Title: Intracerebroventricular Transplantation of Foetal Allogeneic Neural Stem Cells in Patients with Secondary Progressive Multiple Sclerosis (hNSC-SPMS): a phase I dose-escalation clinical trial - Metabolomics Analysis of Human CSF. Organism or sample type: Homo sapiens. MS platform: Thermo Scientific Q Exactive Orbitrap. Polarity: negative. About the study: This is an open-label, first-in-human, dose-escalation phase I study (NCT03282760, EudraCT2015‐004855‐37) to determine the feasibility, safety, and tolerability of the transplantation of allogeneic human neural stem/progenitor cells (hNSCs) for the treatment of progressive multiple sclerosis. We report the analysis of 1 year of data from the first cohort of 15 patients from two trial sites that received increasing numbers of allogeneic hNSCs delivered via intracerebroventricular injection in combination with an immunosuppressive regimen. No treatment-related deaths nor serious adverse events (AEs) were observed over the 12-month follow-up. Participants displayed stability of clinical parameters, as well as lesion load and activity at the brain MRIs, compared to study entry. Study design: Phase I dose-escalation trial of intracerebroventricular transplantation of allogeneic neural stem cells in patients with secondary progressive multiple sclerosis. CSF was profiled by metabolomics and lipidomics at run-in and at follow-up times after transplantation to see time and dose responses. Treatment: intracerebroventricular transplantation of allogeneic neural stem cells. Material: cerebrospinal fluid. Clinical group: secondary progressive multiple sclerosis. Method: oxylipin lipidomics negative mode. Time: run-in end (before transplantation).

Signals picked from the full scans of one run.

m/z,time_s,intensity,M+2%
539.433,338,3.0e5,-
633.057,338,3.0e5,56
339.002,338,2.8e5,22
537.133,338,1.9e5,-
549.131,338,1.8e5,-
208.976,338,1.7e5,-
281.016,338,1.7e5,-
120.825,338,1.5e5,-
529.104,338,1.4e5,-
639.127,338,1.3e5,-
115.405,338,1.3e5,-
393.070,338,1.2e5,-
653.089,338,1.1e5,-
338.990,338,9.9e4,-
301.006,338,8.8e4,-
560.147,338,8.4e4,-
241.217,338,8.1e4,-
120.942,338,6.5e4,-
120.959,338,4.8e4,-
377.003,338,1.1e5,-
326.188,339,6.8e4,-
449.045,339,1.3e5,-
525.077,339,8.0e4,-
477.073,339,5.1e4,-
537.077,340,7.5e4,-
491.091,340,6.5e4,-
419.051,340,4.6e4,-
129.054,340,4.1e4,-
195.014,340,3.8e4,-
467.374,340,1.9e5,-
431.033,340,8.9e4,-
367.264,340,7.2e4,-
546.131,340,5.0e4,-
489.279,340,4.1e4,-
726.087,341,1.4e5,-
347.220,341,3.5e4,-
312.498,341,1.8e5,-
164.817,341,1.7e5,-
725.086,341,1.6e5,-
727.084,341,1.3e5,-
279.233,341,1.1e5,-
734.095,341,6.2e4,-
160.892,341,2.1e4,-
359.084,341,3.0e5,19
300.043,341,2.6e5,-
315.057,341,2.3e5,-
165.260,341,2.3e5,-
313.654,341,2.2e5,-
445.333,341,1.8e5,-
709.076,341,1.6e5,-
707.076,341,1.6e5,-
708.076,341,1.4e5,-
285.065,341,1.4e5,-
581.048,341,1.3e5,-
238.673,341,1.1e5,-
222.680,341,9.3e4,-
169.034,341,9.2e4,-
133.068,341,9.2e4,-
316.058,341,8.5e4,-
301.041,341,8.3e4,-
241.039,341,8.2e4,-
313.497,341,7.9e4,-
239.444,341,6.8e4,-
223.375,341,6.6e4,-
490.998,341,6.6e4,-
243.053,341,6.2e4,-
227.022,341,6.1e4,-
296.512,341,5.4e4,-
312.172,341,4.8e4,-
265.148,341,4.2e4,-
379.269,341,3.7e4,-
583.027,341,3.7e4,-
433.103,342,3.0e5,16
136.047,342,1.5e5,-
167.019,342,1.4e5,-
717.106,342,8.4e4,-
150.988,342,7.6e4,-
283.086,342,6.9e4,-
422.191,342,6.4e4,-
101.932,342,2.6e4,-
699.186,342,2.4e5,39
672.146,342,1.6e5,37
210.066,342,8.9e4,-
433.259,342,7.4e4,-
187.097,342,3.1e4,-
211.046,342,9.5e4,-
138.026,342,2.5e4,-
299.259,342,3.7e4,-
162.892,342,3.1e4,-
539.432,343,1.4e5,-
745.118,343,8.6e4,49
499.364,343,7.8e4,-
391.252,343,3.0e4,-
511.233,343,2.9e4,-
159.978,343,2.2e4,-
508.311,343,2.0e4,-
475.131,344,2.9e5,23
521.137,344,1.5e5,23
613.076,344,1.0e5,40
149.198,344,2.1e4,-
